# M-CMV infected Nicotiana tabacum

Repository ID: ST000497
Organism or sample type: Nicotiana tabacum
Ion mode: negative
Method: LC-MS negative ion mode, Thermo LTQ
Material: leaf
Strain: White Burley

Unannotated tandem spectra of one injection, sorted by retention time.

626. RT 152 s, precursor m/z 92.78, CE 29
60.89;1
72.87;1
90.91;1
92.76;100

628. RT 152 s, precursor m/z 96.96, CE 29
52.71;2
96.69;100

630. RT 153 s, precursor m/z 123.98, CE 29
61.63;100
79.00;16
79.70;67
104.83;5
123.74;48

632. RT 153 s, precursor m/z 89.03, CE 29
87.95;24
88.75;100

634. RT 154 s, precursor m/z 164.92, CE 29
73.77;22
74.88;16
92.78;11
101.79;27
120.84;29
132.86;21
135.88;25
136.87;94
146.13;10
146.86;100
148.03;11
148.91;24
149.87;24
165.01;40

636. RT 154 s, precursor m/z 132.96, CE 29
114.99;2
132.87;100

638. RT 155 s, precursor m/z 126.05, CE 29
124.88;18
125.88;100

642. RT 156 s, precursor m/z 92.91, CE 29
91.99;28
92.72;100

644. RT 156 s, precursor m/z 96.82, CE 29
52.72;3
96.74;100

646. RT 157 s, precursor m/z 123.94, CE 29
61.73;100
78.53;4
79.66;74
103.83;4
104.87;7
123.86;49

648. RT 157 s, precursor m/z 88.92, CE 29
88.03;32
88.83;100

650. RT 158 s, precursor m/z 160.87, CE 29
72.81;16
88.74;8
96.87;7
98.74;4
100.87;19
112.77;11
114.84;7
116.78;100
129.61;8
130.81;24
132.11;4
132.85;30
142.92;9
160.95;15

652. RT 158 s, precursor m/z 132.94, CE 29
114.88;2
132.87;100

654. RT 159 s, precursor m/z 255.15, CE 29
88.78;7
193.16;13
211.03;37
213.06;13
221.88;12
229.01;9
232.03;9
235.79;11
237.30;36
238.18;16
239.16;14
240.97;14
249.10;7
255.13;100

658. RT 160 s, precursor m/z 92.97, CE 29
91.87;19
92.90;100

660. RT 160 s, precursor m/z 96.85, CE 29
52.02;1
52.69;3
96.72;100

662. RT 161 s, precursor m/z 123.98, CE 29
61.67;100
79.62;85
104.91;9
105.88;3
123.84;50

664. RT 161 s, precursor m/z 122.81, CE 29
58.91;3
59.72;4
77.74;9
101.96;1
104.13;3
104.93;2
122.83;100

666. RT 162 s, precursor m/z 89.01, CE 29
87.86;18
88.78;100

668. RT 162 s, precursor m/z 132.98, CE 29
114.95;2
132.89;100

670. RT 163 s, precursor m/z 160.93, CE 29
58.73;5
72.75;14
88.81;7
96.78;8
100.76;13
112.86;10
116.77;100
128.94;5
130.03;6
130.93;22
132.37;6
133.02;25
142.72;11
160.90;20

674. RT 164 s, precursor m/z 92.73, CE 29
72.97;1
89.87;1
92.83;100

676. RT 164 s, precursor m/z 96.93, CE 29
52.71;3
96.67;100

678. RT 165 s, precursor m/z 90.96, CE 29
75.06;1
90.78;100

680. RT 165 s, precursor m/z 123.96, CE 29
61.69;100
79.69;80
104.98;6
123.83;42

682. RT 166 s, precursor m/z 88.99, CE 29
74.93;1
88.76;100

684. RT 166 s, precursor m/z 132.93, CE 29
114.73;2
132.90;100

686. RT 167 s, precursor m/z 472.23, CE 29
228.13;3
325.93;10
454.23;100

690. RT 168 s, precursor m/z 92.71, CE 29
91.86;19
92.83;100

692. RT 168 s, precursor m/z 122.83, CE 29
77.81;5
93.94;2
103.83;4
122.87;100

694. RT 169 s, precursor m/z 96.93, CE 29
52.70;2
96.73;100

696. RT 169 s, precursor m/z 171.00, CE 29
125.01;3
126.02;1
127.00;8
152.02;2
152.88;12
154.01;5
171.03;100

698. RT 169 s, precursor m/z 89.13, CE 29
71.03;100

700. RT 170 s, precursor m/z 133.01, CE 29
114.80;3
132.91;100

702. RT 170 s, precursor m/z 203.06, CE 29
170.88;100

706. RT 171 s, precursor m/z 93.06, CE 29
74.03;1
92.76;100

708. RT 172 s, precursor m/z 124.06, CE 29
61.72;100
79.09;12
79.73;67
104.83;6
123.82;44

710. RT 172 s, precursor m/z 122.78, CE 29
77.94;8
93.92;2
94.97;1
104.41;4
105.01;2
122.82;100

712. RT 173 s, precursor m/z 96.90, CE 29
52.68;3
96.72;100

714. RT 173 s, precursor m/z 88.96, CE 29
87.89;20
88.78;100

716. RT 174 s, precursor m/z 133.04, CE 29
114.88;2
132.96;100

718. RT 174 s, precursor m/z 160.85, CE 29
58.74;6
72.76;19
88.86;10
96.77;6
98.73;7
100.75;18
102.74;5
112.91;12
116.71;100
129.66;8
130.91;29
132.85;48
142.90;7
160.92;25

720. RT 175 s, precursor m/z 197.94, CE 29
180.85;100
197.84;8

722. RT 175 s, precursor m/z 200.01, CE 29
181.86;27
182.90;100
199.83;4

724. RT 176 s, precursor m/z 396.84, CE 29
197.99;100

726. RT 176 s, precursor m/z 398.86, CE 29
197.93;100
198.91;74
199.90;27

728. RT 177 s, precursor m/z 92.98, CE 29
73.88;1
92.81;100

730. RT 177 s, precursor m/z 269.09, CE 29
100.77;10
112.90;6
142.79;4
158.83;5
160.85;100

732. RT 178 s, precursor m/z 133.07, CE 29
114.87;2
132.88;100

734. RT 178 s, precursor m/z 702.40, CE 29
487.28;27
488.42;8
519.22;46
520.24;10
582.41;3
608.41;5
626.37;62
627.40;23
640.31;4
658.42;7
670.28;100
671.41;31
684.29;37
685.25;13

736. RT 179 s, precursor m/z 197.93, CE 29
180.88;100
181.89;8

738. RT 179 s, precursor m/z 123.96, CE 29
59.74;4
61.75;100
78.90;13
79.68;61
104.71;8
123.78;47

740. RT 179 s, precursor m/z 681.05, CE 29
357.29;8
518.96;100

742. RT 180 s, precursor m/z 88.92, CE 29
87.92;24
88.83;100

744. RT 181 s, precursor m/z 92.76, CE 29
91.79;21
92.73;100

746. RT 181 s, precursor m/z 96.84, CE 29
52.71;3
96.77;100

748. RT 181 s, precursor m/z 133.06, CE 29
114.81;2
132.87;100

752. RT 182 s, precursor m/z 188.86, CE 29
144.94;100

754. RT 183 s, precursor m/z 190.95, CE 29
145.75;10
146.74;100

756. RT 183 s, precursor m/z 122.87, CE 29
59.67;6
77.70;7
90.95;1
93.89;1
104.86;4
122.76;100
